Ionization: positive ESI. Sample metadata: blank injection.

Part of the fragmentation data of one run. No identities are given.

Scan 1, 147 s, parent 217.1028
217.1043:100.0
211.0443:6.7
198.0480:10.1
192.9491:12.4
176.0269:9.1
146.9955:7.4
146.0784:11.7
138.9078:5.4
138.1304:8.4
137.9693:8.7
87.0409:12.1

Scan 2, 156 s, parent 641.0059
641.0089:53.2
621.2482:48.9
579.2562:59.6
554.4181:63.8
544.9811:66.0
510.5471:55.3
488.9537:57.5
478.1029:66.0
464.2939:51.1
444.4952:46.8
433.1042:48.9
426.8830:53.2
405.9795:57.5
383.9368:48.9
381.7855:100.0
278.9695:83.0
262.9805:44.7
154.0005:72.4

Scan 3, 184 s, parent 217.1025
217.1038:100.0
207.0059:6.8
198.1825:9.0
195.0529:15.5
176.0609:9.6
174.9905:5.9
162.9719:8.7
162.9602:5.3
151.9427:7.4
128.9899:5.3
102.9677:7.7

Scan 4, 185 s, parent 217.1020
217.1029:100.0
212.9684:8.0
206.0207:11.5
200.9167:8.9
193.0011:5.1
182.9938:7.6
166.0002:12.1
152.9342:5.1
136.0083:7.0
115.0347:9.2

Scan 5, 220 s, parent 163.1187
163.1152:50.0
160.0882:16.0
151.0689:21.0
149.0644:100.0
148.0562:18.5
145.1134:20.5
145.0596:21.0
140.0605:21.0
139.9818:17.0
137.0569:56.0
131.0650:16.5
128.0508:43.0
128.0291:18.5
109.0176:20.0
95.0107:35.0
89.0619:17.0
84.9576:18.5
79.0192:19.0

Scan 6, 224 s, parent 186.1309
184.0048:8.2
183.0174:7.4
181.9647:9.3
181.1212:12.2
180.9953:4.8
178.9878:4.8
176.0005:9.3
164.0059:6.6
163.9631:8.7
163.1147:100.0
161.0609:6.6
143.9969:4.5
135.9480:6.9
131.9796:6.3
127.0906:10.8
125.0184:7.4
107.0547:7.1
97.0484:6.3

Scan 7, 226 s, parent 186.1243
183.1257:5.2
182.1084:6.6
181.9585:6.9
181.1234:28.5
181.0110:6.1
168.1064:6.1
164.1172:6.3
163.1154:100.0
162.0049:11.5
146.1111:5.5
145.1053:9.5
145.0870:9.5
136.9550:4.9
135.9455:5.8
102.9672:7.2
86.9749:6.1
84.9595:11.8
79.0195:9.5

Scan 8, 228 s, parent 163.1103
160.0716:19.1
155.9479:19.8
151.0635:27.5
149.0654:100.0
146.0674:19.1
142.0350:32.8
141.9835:19.1
140.0587:25.2
140.0295:26.0
139.9851:16.0
137.0567:41.2
128.0449:19.8
119.0353:21.4
118.0268:24.4
115.9957:16.8
97.0277:13.7
85.1062:26.0
84.9571:18.3

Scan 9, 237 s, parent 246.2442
246.2434:100.0
228.2340:15.1
223.0115:4.3
212.0897:3.9
210.9693:3.7
205.0235:3.9
202.2067:3.7
197.0018:6.3
195.9920:4.1
193.0018:5.0
190.0073:3.9
185.0392:3.5
184.2088:4.1
183.9802:4.6
168.9006:3.9
109.0851:4.1
88.0780:4.8

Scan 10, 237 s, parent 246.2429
246.2451:100.0
229.2307:7.5
228.2387:5.4
209.0872:5.7
205.0005:5.4
186.9221:5.9
180.9525:5.9

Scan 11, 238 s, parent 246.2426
246.2401:100.0
234.9733:5.4
228.2348:12.8
227.1217:5.7
226.9790:10.5
222.0537:8.5
221.9302:6.8
201.1009:6.2
185.2121:7.4
170.9807:6.0
125.0703:9.7
106.0850:12.2
95.0208:10.2
88.0758:7.1

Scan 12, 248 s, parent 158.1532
158.1552:100.0
155.0287:12.4
135.0156:6.1
125.0068:7.2
124.9887:4.5
111.0793:5.6
110.9792:5.2
106.9922:8.8
102.0950:11.2
97.0670:4.3

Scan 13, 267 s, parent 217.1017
217.1029:100.0
192.9485:5.9
170.9845:5.6
132.0528:8.7
115.0305:10.1

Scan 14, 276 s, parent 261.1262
261.1299:100.0
257.0612:8.6
242.9583:7.6
227.9525:8.3
220.0152:6.2
209.0404:10.4
198.0427:7.6
148.9998:10.0
125.9598:8.6
124.9779:9.3

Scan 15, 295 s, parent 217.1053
217.1046:100.0
211.0114:6.7
205.0015:12.1
195.0185:7.4
177.0065:10.4
174.9860:7.4
169.9460:6.4
126.0601:7.7
98.9773:7.1

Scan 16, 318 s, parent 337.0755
337.0722:100.0
335.2070:13.7
335.1635:5.8
298.8592:9.2
293.1347:12.7
288.1461:7.2
273.1247:7.9
269.8260:7.9
265.0206:6.2
250.9315:7.2
242.0302:8.2
228.9457:5.8
217.0853:5.5
216.9225:5.5
210.9223:9.6
204.9183:5.5

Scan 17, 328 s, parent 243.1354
243.1358:100.0
236.9956:8.0
235.0640:6.1
228.9478:9.3
226.1788:6.7
219.1375:7.0
219.0968:5.1
185.0034:7.0
174.0427:7.7
141.9586:10.9
109.0622:7.7
80.9457:6.4

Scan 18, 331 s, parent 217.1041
217.1054:100.0
212.0047:7.8
204.9748:6.9
202.0042:8.8
195.0200:6.2
194.9538:5.9
193.0076:10.9
185.0134:6.2
183.0073:15.6
175.9827:9.4
174.9896:7.2
171.9859:6.6
158.9672:7.5
113.0240:6.2
84.9656:8.1

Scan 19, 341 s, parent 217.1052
217.1055:100.0
214.9114:7.3
211.0123:10.1
195.0741:7.0
194.0675:7.0
193.0062:14.9
183.0291:5.6
155.0838:4.5
153.9988:5.4
151.9413:9.6
151.0274:7.3

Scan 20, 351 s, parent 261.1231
251.1107:100.0
250.9379:83.3
242.1089:66.7
240.9117:73.4
196.8989:56.7
187.0417:93.4

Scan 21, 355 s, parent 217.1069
217.1048:100.0
213.0733:10.4
204.0288:6.0
200.0018:7.1
194.0061:9.2
193.0022:5.7
186.8905:6.0
177.0064:6.0
146.9938:9.2
102.0527:7.7

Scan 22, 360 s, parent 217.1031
217.1041:100.0
206.9199:5.9
204.1260:9.2
192.9959:7.1
183.0044:9.2
171.9516:6.5
163.1081:10.4
142.0435:5.0

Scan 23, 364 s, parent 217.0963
211.0159:36.7
205.0075:32.7
204.0577:38.8
200.0864:34.7
193.9319:46.9
191.9361:55.1
175.0055:100.0
174.9549:32.7
160.0399:36.7
153.9395:55.1
139.9993:34.7
134.9221:36.7
117.9816:55.1

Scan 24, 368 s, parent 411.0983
395.2632:65.1
390.1377:62.8
371.0898:51.2
335.1557:51.2
321.0256:100.0
307.0761:51.2
291.2539:65.1
260.9214:76.7
259.9922:60.5
233.1909:51.2
231.0680:76.7
226.9925:55.8
223.0876:53.5
223.0370:51.2
220.0326:53.5
212.9354:58.1
184.0245:76.7
133.0344:46.5

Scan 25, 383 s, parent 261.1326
261.1300:100.0
247.0677:6.1
244.1263:13.4
238.1302:9.0
235.9859:12.5
225.9720:9.3
205.0381:7.3
155.1065:6.4

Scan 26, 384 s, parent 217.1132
212.9953:77.4
209.0347:64.5
201.0133:96.8
186.7898:71.0
176.9491:71.0
174.9441:87.1
149.0020:71.0
136.0097:100.0

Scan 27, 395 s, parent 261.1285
258.0191:64.9
252.1141:100.0
244.1359:46.0
243.0341:54.1
238.8389:59.5
237.8702:83.8
237.0734:51.4
235.0140:54.1
225.9613:48.7
210.9761:48.7
187.0295:100.0
172.1168:64.9
155.9934:94.6

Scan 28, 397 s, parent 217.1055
217.1039:100.0
207.0905:4.9
175.0692:6.2
174.9559:11.5
172.9597:6.4
134.9305:3.8

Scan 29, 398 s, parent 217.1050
217.1034:100.0
213.0589:5.0
182.1042:5.3
168.9857:4.5
161.0963:5.3
152.9780:5.0
151.9400:4.5
137.1054:5.8
133.9308:10.3
124.0233:6.3

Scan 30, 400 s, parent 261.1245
261.1280:100.0
258.7296:5.3
242.1575:7.4
240.9022:5.3
240.8144:5.6
